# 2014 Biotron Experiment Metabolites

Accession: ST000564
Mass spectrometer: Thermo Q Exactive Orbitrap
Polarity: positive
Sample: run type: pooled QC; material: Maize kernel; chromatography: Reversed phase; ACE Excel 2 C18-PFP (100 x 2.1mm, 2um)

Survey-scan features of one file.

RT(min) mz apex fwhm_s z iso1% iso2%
0.05 81.0456 2.1e7 2 - - -
0.07 127.0733 2.9e7 1 - - -
0.07 112.0627 2.3e7 1 - - -
0.07 126.0782 1.2e7 1 - - -
0.07 143.0681 9.2e6 2 - - -
0.07 142.0843 8.1e6 1 - - -
0.07 141.0887 6.8e6 1 - - -
0.07 85.0519 6.7e6 1 - - -
0.07 139.0731 5.4e6 1 - - -
0.07 151.0731 5.2e6 1 - - -
0.07 125.0829 5.2e6 1 - - -
0.07 140.0574 4.7e6 1 - - -
0.07 153.0891 4.4e6 1 - - -
0.07 124.0626 4.2e6 1 - - -
0.07 97.0518 4.2e6 1 - - -
0.07 98.0721 3.9e6 1 - - -
0.07 84.0565 3.7e6 1 - - -
0.07 114.0307 3.3e6 1 - - -
0.07 157.0836 2.6e6 1 - - -
0.07 123.0670 2.6e6 2 - - -
0.07 150.0786 2.4e6 1 - - -
0.07 86.0360 1.9e6 1 - - -
0.07 126.0669 1.8e6 1 - - -
0.07 153.0777 1.5e6 1 - - -
0.07 128.0464 1.4e6 1 - - -
0.07 129.0543 1.4e6 2 - - -
0.07 74.0974 1.3e6 1 - - -
0.07 97.0769 1.2e6 1 - - -
0.07 137.0828 1.1e6 1 - - -
0.07 166.1092 1.1e6 1 - - -
0.07 121.0516 9.9e5 1 - - -
0.07 108.0564 9.5e5 2 - - -
0.07 177.0889 8.5e5 2 - - -
0.07 138.1031 8.0e5 2 - - -
0.07 129.0896 6.8e5 1 - - -
0.07 122.0719 6.7e5 2 - - -
0.07 140.0824 6.6e5 1 - - -
0.07 96.0565 6.4e5 1 - - -
0.07 98.5128 6.8e7 1 - - -
0.07 131.5338 1.3e7 2 - - -
0.07 101.0718 7.8e6 1 - - -
0.07 434.2307 4.7e6 1 - - -
0.07 124.0873 3.3e6 2 - - -
0.07 105.0432 1.7e6 1 - - -
0.07 89.0090 1.6e6 1 - - -
0.07 124.0240 8.8e5 1 - - -
0.07 86.0972 7.0e5 1 - - -
0.08 83.0612 1.1e7 2 1 4 -
0.08 406.7487 9.5e6 1 - - -
0.08 420.7643 7.4e6 1 - - -
0.09 110.0207 1.0e9 2 - - -
0.09 182.9852 3.9e8 1 1 4 6
0.09 89.5073 1.5e8 1 - - -
0.09 110.5216 1.1e8 2 1 8 3
0.09 111.0205 9.2e7 2 - - -
0.09 154.9903 6.9e7 1 1 4 2
0.09 109.0233 6.9e7 2 - - -
0.09 328.9148 6.3e7 1 1 9 3
0.09 141.9586 5.6e7 1 1 2 2
0.09 112.0183 3.4e7 2 - - -
0.09 109.5225 2.9e7 2 - - -
0.09 224.0118 2.4e7 2 1 6 18
0.09 180.9901 2.4e7 1 1 4 -
0.09 287.8893 2.3e7 2 - - -
0.09 113.9640 2.1e7 1 - - -
0.09 97.5151 1.5e7 1 - - -
0.09 99.0143 1.3e7 1 - - -
0.09 130.5338 1.1e7 2 - - -
0.09 181.9885 1.1e7 1 - - -
0.09 300.9203 1.0e7 2 - - -
0.09 138.9955 8.3e6 2 - - -
0.09 186.9809 7.8e6 1 - - -
0.09 88.5097 7.6e6 1 - - -
0.09 200.9955 7.5e6 1 - - -
0.09 90.0090 7.1e6 1 - - -
0.09 98.0144 7.0e6 1 - - -
0.09 326.9196 6.7e6 2 - - -
0.09 90.5074 6.6e6 1 - - -
0.09 99.5128 6.2e6 1 - - -
0.09 122.5474 6.0e6 1 - - -
0.09 113.0171 5.5e6 2 - - -
0.09 119.0258 4.9e6 1 - - -
0.09 327.9181 4.5e6 2 - - -
0.09 196.0168 4.4e6 1 - - -
0.09 152.9952 4.1e6 2 - - -
0.09 109.5247 4.1e6 2 - - -
0.09 89.0090 4.0e6 1 - - -
0.09 305.8992 3.6e6 1 - - -
0.09 99.0128 3.4e6 1 1 8 -
0.09 183.9854 3.2e6 2 - - -
0.09 111.5193 3.0e6 2 - - -
0.09 139.9633 2.9e6 2 - - -
0.09 100.5105 2.9e6 1 - - -
0.09 117.0282 2.8e6 1 - - -
0.09 285.8934 2.7e6 1 - - -
0.09 359.8180 2.4e6 2 - - -
0.09 139.9881 2.1e6 2 - - -
0.09 119.5231 1.9e6 1 - - -
0.09 90.0074 1.9e6 2 - - -
0.09 99.0111 1.7e6 2 1 15 -
0.09 140.9618 1.7e6 1 - - -
0.09 168.9878 1.6e6 2 - - -
0.09 107.5179 1.6e6 1 - - -
0.09 228.0075 1.5e6 2 - - -
0.09 131.0353 1.4e6 1 - - -
0.09 140.9958 1.4e6 2 - - -
0.09 153.9936 1.4e6 2 - - -
0.09 222.0166 1.3e6 2 - - -
0.09 137.9876 1.2e6 2 - - -
0.09 148.4745 1.1e6 2 - - -
0.09 90.0059 1.0e6 2 - - -
0.09 201.9911 9.6e5 2 - - -
0.09 133.5304 9.5e5 2 - - -
0.09 188.9788 9.1e5 2 - - -
0.09 97.9690 9.0e5 2 - - -
0.09 129.5362 7.5e5 1 - - -
0.09 155.9908 7.2e5 2 - - -
0.09 242.0222 7.1e5 2 - - -
0.09 185.9835 7.0e5 2 - - -
0.09 102.0345 3.0e7 2 - - -
0.09 159.9692 7.9e6 1 - - -
0.09 234.9564 1.5e6 2 - - -
0.10 158.9614 1.9e6 8 - - -
0.10 199.9879 1.7e6 3 - - -
0.10 171.9932 1.5e6 3 - - -
0.10 145.0354 1.4e6 6 - - -
0.10 162.9984 1.3e6 4 - - -
0.11 104.1075 1.2e6 42 1 5 -
0.16 115.0759 2.6e6 17 1 6 -
0.17 90.5266 5.0e6 32 - - -
0.17 101.0604 1.9e6 16 1 5 -
0.17 74.0609 2.8e6 27 1 3 -
0.20 99.5319 2.6e6 32 - - -
0.20 129.0914 1.3e6 20 1 7 -
0.20 113.0602 8.6e5 30 - - -
0.20 85.0292 6.9e5 22 - - -
0.22 125.9867 3.0e6 37 1 3 -
0.22 143.1069 8.5e5 25 1 7 -
0.26 119.0820 7.2e5 26 1 4 -
0.28 88.0764 1.0e6 50 - - -
0.56 150.0143 6.5e5 32 - - -
0.57 88.0239 2.0e6 29 - - -
0.63 139.9824 1.6e6 35 - - -
0.66 128.0197 3.0e6 3 1 3 13
0.66 105.0039 1.7e6 3 1 12 15
0.66 116.9667 1.1e6 22 - - -
0.66 151.0355 8.4e5 3 1 10 11
0.66 146.0299 8.3e5 3 - - -
0.67 159.9694 2.8e6 32 1 3 10
0.67 79.0187 2.0e6 30 - - -
0.67 140.0684 1.9e6 35 1 5 -
0.67 118.9432 9.8e5 25 - - -
0.68 136.9534 1.3e6 24 - - -
0.70 152.9475 9.2e5 9 - - -
0.72 220.9347 8.1e5 7 1 3 -
0.73 90.9773 1.6e6 5 1 1 -
0.73 226.9514 9.1e5 3 1 3 -
0.73 158.9644 8.8e5 3 - - -
0.74 170.9580 7.4e5 7 - - -
0.88 118.0868 3.6e6 18 1 5 -
0.88 136.9535 1.3e6 9 - - -
0.88 139.9824 1.3e6 6 - - -
0.88 116.9668 1.1e6 6 - - -
0.91 135.0959 3.7e6 2 1 3 -
0.91 157.0779 1.5e6 2 - - -
0.91 172.9926 8.1e5 13 - - -
0.92 172.9772 1.3e6 9 1 3 -
0.93 125.9866 3.0e6 416 - - -
0.93 182.0292 9.4e5 7 - - -
0.93 141.0142 7.0e5 10 - - -
0.94 159.0133 7.6e5 9 - - -
0.95 150.9691 8.1e5 9 - - -
0.96 143.9970 3.4e6 329 - - -
0.97 162.0076 1.2e6 12 1 3 -
1.02 168.0138 7.7e5 12 - - -
1.03 144.9977 6.6e5 13 1 5 16
1.11 153.9979 6.9e5 10 - - -
1.12 130.9821 8.5e5 9 - - -
1.24 90.5266 3.3e6 30 - - -
1.43 90.5266 3.3e6 32 - - -
1.43 99.0559 8.7e5 333 - - -
1.43 102.0345 8.1e5 4 - - -
1.46 158.9771 6.6e5 7 - - -
1.50 102.9708 2.2e6 45 - - -
1.64 102.9709 2.5e6 11 - - -
1.96 102.9709 2.7e6 19 - - -
2.12 102.9709 2.8e6 11 - - -
2.21 102.9708 2.9e6 2 - - -
2.25 102.9708 2.9e6 3 - - -
2.27 102.0344 1.1e6 2 - - -
2.29 102.9708 2.9e6 2 - - -
2.33 141.9589 2.7e6 324 - - -
2.33 102.9708 2.9e6 3 - - -
2.53 102.9708 3.0e6 13 - - -
2.59 142.1649 2.1e6 6 1 6 -
2.60 102.9708 2.9e6 3 - - -
2.74 102.9708 3.1e6 11 - - -
2.83 102.9708 3.1e6 2 - - -
2.83 102.0344 8.2e5 2 - - -
2.88 102.9709 3.0e6 4 - - -
